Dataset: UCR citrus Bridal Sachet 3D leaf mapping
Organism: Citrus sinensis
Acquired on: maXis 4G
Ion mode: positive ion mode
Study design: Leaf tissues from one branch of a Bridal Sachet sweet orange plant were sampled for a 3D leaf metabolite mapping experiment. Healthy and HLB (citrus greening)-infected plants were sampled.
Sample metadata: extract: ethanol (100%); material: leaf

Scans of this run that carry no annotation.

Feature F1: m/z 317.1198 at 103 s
ions <- data.frame(peak_mz = c(105.034, 107.052, 140.067, 151.036, 153.056, 155.108, 183.004, 195.069, 195.099, 213.014, 241.153, 255.065, 259.116, 260.118, 267.004, 269.140, 280.052, 281.106, 295.112, 298.194, 300.104, 317.120),
  i = c(6, 3, 4, 3, 3, 4, 3, 3, 6, 3, 3, 5, 7, 3, 3, 5, 7, 3, 5, 5, 3, 100))

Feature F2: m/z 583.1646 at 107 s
ions <- data.frame(peak_mz = c(77.005, 86.095, 121.035, 177.055, 193.053, 195.031, 201.063, 240.080, 245.030, 266.087, 279.059, 291.052, 297.077, 313.059, 331.085, 354.109, 365.195, 367.131, 402.223, 433.117, 451.130, 511.148),
  i = c(53, 53, 48, 75, 46, 88, 36, 52, 43, 43, 39, 45, 36, 36, 74, 47, 67, 37, 40, 100, 37, 47))

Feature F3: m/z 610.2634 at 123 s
ions <- data.frame(peak_mz = c(85.027, 127.035, 129.048, 147.120, 153.020, 162.020, 177.052, 179.046, 271.074, 285.171, 303.087, 304.079, 308.091, 346.167, 358.126, 431.136, 449.141, 450.141, 459.179, 465.140, 526.652, 592.246),
  i = c(9, 9, 11, 7, 16, 14, 11, 20, 7, 15, 100, 12, 25, 7, 7, 7, 13, 7, 7, 13, 8, 17))

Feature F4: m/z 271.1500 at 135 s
ions <- data.frame(peak_mz = c(80.055, 104.946, 107.086, 127.039, 145.046, 158.993, 165.088, 171.043, 176.073, 177.054, 212.134, 219.087, 227.031, 229.075, 233.973, 247.056, 247.083, 251.074, 254.011, 263.112, 264.109, 271.150),
  i = c(2, 2, 2, 1, 3, 2, 2, 2, 2, 1, 3, 2, 2, 5, 2, 1, 2, 1, 2, 1, 1, 100))

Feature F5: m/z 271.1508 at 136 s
ions <- data.frame(peak_mz = c(86.094, 103.037, 112.990, 123.115, 128.044, 134.036, 146.993, 151.036, 161.132, 173.009, 193.127, 207.053, 212.179, 219.020, 231.119, 247.082, 248.089, 248.954, 249.048, 253.098, 254.191, 271.150),
  i = c(1, 1, 1, 1, 1, 1, 1, 1, 1, 1, 1, 1, 1, 2, 1, 4, 1, 1, 1, 1, 1, 100))

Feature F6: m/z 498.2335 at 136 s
ions <- data.frame(peak_mz = c(121.099, 124.115, 128.070, 135.114, 136.068, 149.094, 152.071, 170.078, 171.079, 213.131, 231.094, 429.144, 451.201, 462.203, 463.218, 480.226, 495.185, 495.239, 495.275, 496.184, 496.282, 498.238),
  i = c(11, 9, 10, 8, 10, 9, 25, 18, 15, 10, 8, 8, 13, 8, 8, 8, 22, 8, 16, 28, 10, 100))

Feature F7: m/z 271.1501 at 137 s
ions <- data.frame(peak_mz = c(104.111, 109.101, 119.090, 135.036, 137.024, 176.994, 197.079, 213.123, 229.068, 232.055, 237.024, 246.040, 247.034, 247.087, 249.290, 251.012, 252.092, 261.095, 262.025, 264.009, 271.151),
  i = c(1, 2, 1, 1, 1, 1, 1, 1, 1, 1, 2, 1, 1, 1, 1, 1, 8, 2, 1, 1, 100))

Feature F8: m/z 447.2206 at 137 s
ions <- data.frame(peak_mz = c(93.071, 103.076, 107.085, 121.101, 131.049, 149.065, 149.098, 150.097, 167.103, 183.065, 185.116, 197.121, 229.151, 237.069, 256.131, 267.209, 293.140, 311.150, 326.141, 391.139, 429.263, 430.258),
  i = c(25, 27, 16, 49, 20, 18, 24, 18, 16, 17, 26, 15, 20, 15, 16, 17, 53, 100, 19, 15, 52, 24))

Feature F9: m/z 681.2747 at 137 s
ions <- data.frame(peak_mz = c(128.052, 160.078, 177.054, 191.120, 204.062, 213.083, 256.085, 259.106, 260.115, 301.116, 319.129, 320.132, 337.139, 338.134, 345.143, 346.146, 361.090, 362.094, 372.145, 592.711, 678.291, 681.274),
  i = c(10, 11, 16, 10, 15, 11, 11, 87, 14, 100, 91, 29, 91, 13, 11, 12, 60, 13, 12, 11, 11, 11))

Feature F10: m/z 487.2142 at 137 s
ions <- data.frame(peak_mz = c(81.035, 83.039, 85.030, 121.102, 127.039, 165.098, 177.050, 189.125, 191.071, 206.114, 207.134, 239.127, 264.124, 273.146, 291.155, 293.103, 307.141, 373.120, 484.232, 485.155, 485.201, 487.212),
  i = c(5, 5, 5, 14, 13, 6, 6, 12, 9, 6, 10, 10, 5, 18, 6, 5, 6, 6, 8, 7, 12, 100))

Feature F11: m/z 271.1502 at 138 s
ions <- data.frame(peak_mz = c(84.959, 116.046, 128.043, 131.003, 135.080, 140.986, 145.050, 151.110, 167.027, 173.110, 185.025, 189.013, 196.055, 207.110, 215.040, 224.137, 236.049, 236.159, 247.083, 252.095, 263.084, 271.151),
  i = c(1, 1, 1, 1, 1, 1, 1, 1, 2, 1, 1, 1, 2, 1, 2, 1, 1, 1, 1, 2, 2, 100))

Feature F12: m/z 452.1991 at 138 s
ions <- data.frame(peak_mz = c(121.099, 127.039, 130.064, 136.072, 143.084, 149.090, 157.105, 159.106, 165.054, 167.104, 182.082, 185.089, 260.114, 262.092, 286.106, 286.181, 311.144, 313.137, 362.182, 409.179, 429.703, 452.201),
  i = c(56, 28, 19, 64, 18, 26, 28, 21, 39, 32, 28, 26, 23, 20, 19, 24, 45, 31, 25, 42, 23, 100))
